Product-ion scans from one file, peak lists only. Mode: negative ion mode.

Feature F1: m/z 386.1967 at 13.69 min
386.198 -- 100

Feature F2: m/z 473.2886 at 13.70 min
473.290 -- 100

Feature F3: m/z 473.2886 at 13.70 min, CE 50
429.336 -- 100
473.291 -- 55
109.066 -- 23
175.040 -- 21
430.342 -- 16
357.315 -- 9

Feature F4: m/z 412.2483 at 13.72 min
412.249 -- 100

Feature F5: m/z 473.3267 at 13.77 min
473.326 -- 100

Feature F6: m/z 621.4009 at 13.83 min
621.400 -- 100

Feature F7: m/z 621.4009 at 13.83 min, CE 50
621.393 -- 100
621.409 -- 77

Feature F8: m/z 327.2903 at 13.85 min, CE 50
327.291 -- 100
327.241 -- 4

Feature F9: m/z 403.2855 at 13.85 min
403.286 -- 100
327.291 -- 1

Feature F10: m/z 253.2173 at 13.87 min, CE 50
253.217 -- 100
253.241 -- 9

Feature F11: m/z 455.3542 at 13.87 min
455.353 -- 100

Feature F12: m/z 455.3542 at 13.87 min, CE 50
455.352 -- 100
313.254 -- 3
385.312 -- 2
411.287 -- 1

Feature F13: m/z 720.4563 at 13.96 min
674.449 -- 100
675.451 -- 41
676.459 -- 8

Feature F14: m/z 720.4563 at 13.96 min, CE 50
674.449 -- 100
675.453 -- 41
381.250 -- 26
411.262 -- 9
676.455 -- 7
363.240 -- 7
382.254 -- 4

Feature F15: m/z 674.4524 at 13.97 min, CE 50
674.450 -- 100
411.262 -- 68
381.250 -- 38

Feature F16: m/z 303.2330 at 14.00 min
303.233 -- 100

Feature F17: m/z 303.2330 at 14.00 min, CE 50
303.235 -- 100
259.241 -- 6

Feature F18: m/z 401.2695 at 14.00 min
401.270 -- 100

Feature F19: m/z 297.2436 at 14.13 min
297.243 -- 100

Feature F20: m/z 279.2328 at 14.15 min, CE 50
279.232 -- 100

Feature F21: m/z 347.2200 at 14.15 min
279.233 -- 100
280.237 -- 17
281.238 -- 2

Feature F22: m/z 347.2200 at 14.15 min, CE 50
279.232 -- 100
280.236 -- 23
347.221 -- 18

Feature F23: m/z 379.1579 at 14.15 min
279.233 -- 100
280.236 -- 21
347.220 -- 20
348.224 -- 5
281.240 -- 2

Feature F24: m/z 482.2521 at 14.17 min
482.252 -- 100

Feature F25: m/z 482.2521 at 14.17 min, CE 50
414.265 -- 100
415.267 -- 26
482.254 -- 16
347.222 -- 15
154.087 -- 6
416.272 -- 4
182.080 -- 3
348.227 -- 3
112.986 -- 2
279.232 -- 2

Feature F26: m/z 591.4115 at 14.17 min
591.410 -- 100

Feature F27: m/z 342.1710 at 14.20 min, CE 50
342.171 -- 100
341.144 -- 7
342.146 -- 3

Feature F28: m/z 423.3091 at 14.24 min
423.309 -- 100

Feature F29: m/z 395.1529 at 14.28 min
395.153 -- 100

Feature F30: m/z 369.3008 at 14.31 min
369.301 -- 100

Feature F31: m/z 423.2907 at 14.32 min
423.289 -- 100

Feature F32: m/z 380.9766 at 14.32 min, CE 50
380.976 -- 100
118.993 -- 3

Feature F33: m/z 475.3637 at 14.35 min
380.977 -- 100
381.980 -- 7

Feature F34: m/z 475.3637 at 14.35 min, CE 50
44.998 -- 100

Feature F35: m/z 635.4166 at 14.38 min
380.977 -- 100
397.332 -- 68
398.335 -- 19
381.979 -- 8
399.337 -- 3

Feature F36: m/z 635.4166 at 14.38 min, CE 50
635.417 -- 100
44.998 -- 47
179.056 -- 41
225.062 -- 17
89.024 -- 16
46.002 -- 8

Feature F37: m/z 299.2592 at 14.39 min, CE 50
299.258 -- 100
59.014 -- 27
299.263 -- 20

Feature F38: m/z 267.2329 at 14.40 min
267.233 -- 100

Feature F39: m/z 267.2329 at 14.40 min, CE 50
267.233 -- 100

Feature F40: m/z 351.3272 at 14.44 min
351.328 -- 100

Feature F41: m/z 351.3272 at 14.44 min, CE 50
351.327 -- 100
351.290 -- 7
351.281 -- 2

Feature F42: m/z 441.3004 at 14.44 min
441.299 -- 100

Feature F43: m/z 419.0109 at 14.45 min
419.011 -- 100

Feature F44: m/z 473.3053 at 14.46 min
473.306 -- 100

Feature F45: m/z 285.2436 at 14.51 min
285.243 -- 100

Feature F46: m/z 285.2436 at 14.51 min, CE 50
285.243 -- 100
239.238 -- 70

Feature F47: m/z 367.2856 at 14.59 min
367.285 -- 100

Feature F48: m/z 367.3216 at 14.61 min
367.322 -- 100

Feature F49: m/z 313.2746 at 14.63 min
313.275 -- 100

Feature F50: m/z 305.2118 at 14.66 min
305.212 -- 100

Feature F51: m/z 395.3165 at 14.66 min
395.316 -- 100
